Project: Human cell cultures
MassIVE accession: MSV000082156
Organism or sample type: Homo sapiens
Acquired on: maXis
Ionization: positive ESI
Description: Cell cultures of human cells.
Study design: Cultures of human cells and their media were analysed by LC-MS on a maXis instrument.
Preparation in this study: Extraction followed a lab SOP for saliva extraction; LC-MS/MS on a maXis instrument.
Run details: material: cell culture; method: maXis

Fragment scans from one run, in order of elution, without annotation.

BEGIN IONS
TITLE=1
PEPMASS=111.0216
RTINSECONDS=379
88.005 100
88.025 46
89.006 26
89.874 17
90.006 33
97.009 25
97.028 34
100.011 53
109.018 29
109.128 9
END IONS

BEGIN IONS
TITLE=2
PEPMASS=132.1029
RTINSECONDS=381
75.029 14
86.099 79
87.104 14
97.005 15
98.007 14
101.024 14
110.016 20
113.960 14
132.104 100
END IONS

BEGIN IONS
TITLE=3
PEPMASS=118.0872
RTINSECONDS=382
117.959 15
117.982 10
118.088 100
END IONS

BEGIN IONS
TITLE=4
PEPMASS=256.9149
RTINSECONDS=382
97.105 52
130.958 35
133.970 33
215.891 74
217.071 43
230.873 45
233.895 100
246.068 34
247.895 36
251.932 39
END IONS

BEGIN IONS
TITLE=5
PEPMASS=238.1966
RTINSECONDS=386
115.095 69
133.105 49
156.893 31
207.049 27
208.874 26
215.184 57
216.183 25
231.962 25
233.197 28
238.196 100
END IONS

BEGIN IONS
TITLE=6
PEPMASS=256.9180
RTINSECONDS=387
83.082 28
133.977 22
156.893 22
174.899 20
197.191 21
206.108 22
210.924 25
233.901 100
234.899 25
235.888 24
END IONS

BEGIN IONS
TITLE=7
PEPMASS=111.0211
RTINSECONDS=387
79.000 59
89.003 41
89.023 54
97.009 100
109.023 55
109.125 12
END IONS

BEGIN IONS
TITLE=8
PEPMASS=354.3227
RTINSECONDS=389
101.038 37
133.100 27
231.941 29
233.896 42
271.837 34
297.893 30
311.920 41
313.303 29
331.297 100
333.283 34
END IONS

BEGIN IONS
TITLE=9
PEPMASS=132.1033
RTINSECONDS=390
86.098 55
92.004 34
109.100 9
111.022 25
115.128 3
115.961 21
118.965 22
128.915 9
132.101 100
END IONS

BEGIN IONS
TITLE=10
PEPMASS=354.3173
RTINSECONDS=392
77.004 29
113.076 23
123.041 25
141.000 21
216.180 23
295.226 24
331.255 23
331.310 52
332.303 34
354.314 100
END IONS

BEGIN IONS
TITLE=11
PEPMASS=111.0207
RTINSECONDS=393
88.004 100
89.001 54
91.008 50
97.011 60
98.965 27
100.079 15
102.029 10
END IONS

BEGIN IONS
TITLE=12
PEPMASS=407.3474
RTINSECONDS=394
98.989 37
184.072 54
185.077 27
241.914 25
264.269 100
268.265 34
339.213 30
355.191 33
398.349 26
398.861 26
END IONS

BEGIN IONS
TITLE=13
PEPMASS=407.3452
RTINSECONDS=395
125.035 14
125.103 21
184.075 100
246.149 24
264.266 40
289.812 20
321.809 14
322.833 16
361.233 20
398.341 66
END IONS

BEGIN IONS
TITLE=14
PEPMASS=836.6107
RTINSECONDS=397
176.971 7
184.073 100
224.105 8
479.199 8
525.701 6
632.628 6
728.962 6
757.931 7
772.666 9
834.612 13
END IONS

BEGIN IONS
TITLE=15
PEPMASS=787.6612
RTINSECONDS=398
86.091 3
165.090 3
184.073 100
185.074 8
186.087 3
330.166 3
644.710 4
683.492 3
785.638 6
787.673 25
END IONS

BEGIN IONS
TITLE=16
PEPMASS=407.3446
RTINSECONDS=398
95.087 14
98.985 13
181.060 21
184.073 100
196.948 19
210.948 14
264.267 54
301.167 12
305.895 16
398.350 19
END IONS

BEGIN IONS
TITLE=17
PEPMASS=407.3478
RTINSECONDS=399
121.108 16
184.073 100
264.273 21
264.956 20
297.095 13
356.209 19
360.827 14
361.861 17
396.765 17
398.851 26
END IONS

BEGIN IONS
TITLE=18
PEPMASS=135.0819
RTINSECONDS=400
75.948 8
95.045 12
107.048 43
115.962 30
117.959 7
118.068 17
135.084 100
END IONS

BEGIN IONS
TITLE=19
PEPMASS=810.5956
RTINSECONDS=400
184.075 100
185.076 5
733.572 6
767.587 3
802.865 5
806.407 5
810.606 40
END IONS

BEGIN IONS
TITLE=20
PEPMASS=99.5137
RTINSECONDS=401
87.005 26
91.507 32
98.004 33
99.511 100
END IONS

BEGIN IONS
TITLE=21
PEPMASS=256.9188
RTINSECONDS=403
155.000 22
210.887 28
215.885 28
216.214 23
216.930 28
217.886 15
225.125 29
233.895 100
251.911 30
253.893 21
END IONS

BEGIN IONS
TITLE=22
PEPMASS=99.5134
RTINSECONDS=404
76.931 64
88.008 95
97.011 100
END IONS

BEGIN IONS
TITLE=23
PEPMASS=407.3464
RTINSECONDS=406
95.083 20
159.001 15
167.087 19
184.074 100
224.167 21
262.253 21
264.271 67
328.762 23
343.957 17
370.817 22
END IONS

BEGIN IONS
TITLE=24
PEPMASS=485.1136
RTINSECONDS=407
89.062 15
208.041 14
224.065 13
301.065 21
303.279 12
357.084 11
408.691 13
467.120 12
482.828 16
485.114 100
END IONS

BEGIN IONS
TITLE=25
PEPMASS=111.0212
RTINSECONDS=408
87.001 28
88.004 21
89.007 33
92.009 41
97.012 34
98.008 27
98.960 21
100.014 100
107.973 32
109.027 29
END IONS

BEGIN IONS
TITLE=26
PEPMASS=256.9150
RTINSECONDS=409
115.969 36
139.116 33
203.895 29
210.894 25
215.890 29
229.929 26
233.904 100
234.902 25
251.923 42
256.919 34
END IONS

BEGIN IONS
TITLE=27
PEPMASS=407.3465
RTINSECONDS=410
85.102 17
184.079 100
186.083 18
226.889 18
264.267 83
265.274 24
269.086 18
332.222 16
333.252 15
396.275 16
END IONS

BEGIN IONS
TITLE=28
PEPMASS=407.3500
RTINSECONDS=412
109.098 19
141.133 18
165.137 18
184.074 100
185.076 15
187.013 20
264.265 72
265.266 30
277.898 17
383.825 19
END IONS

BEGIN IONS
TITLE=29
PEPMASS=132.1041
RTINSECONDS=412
84.948 5
86.099 66
100.013 9
101.010 10
111.021 27
113.965 12
115.966 18
117.961 14
124.968 6
132.101 100
END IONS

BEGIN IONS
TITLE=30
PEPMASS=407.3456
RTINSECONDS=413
82.067 18
121.089 16
156.129 13
184.071 100
191.125 16
231.928 13
258.074 16
264.265 39
371.285 11
385.019 12
END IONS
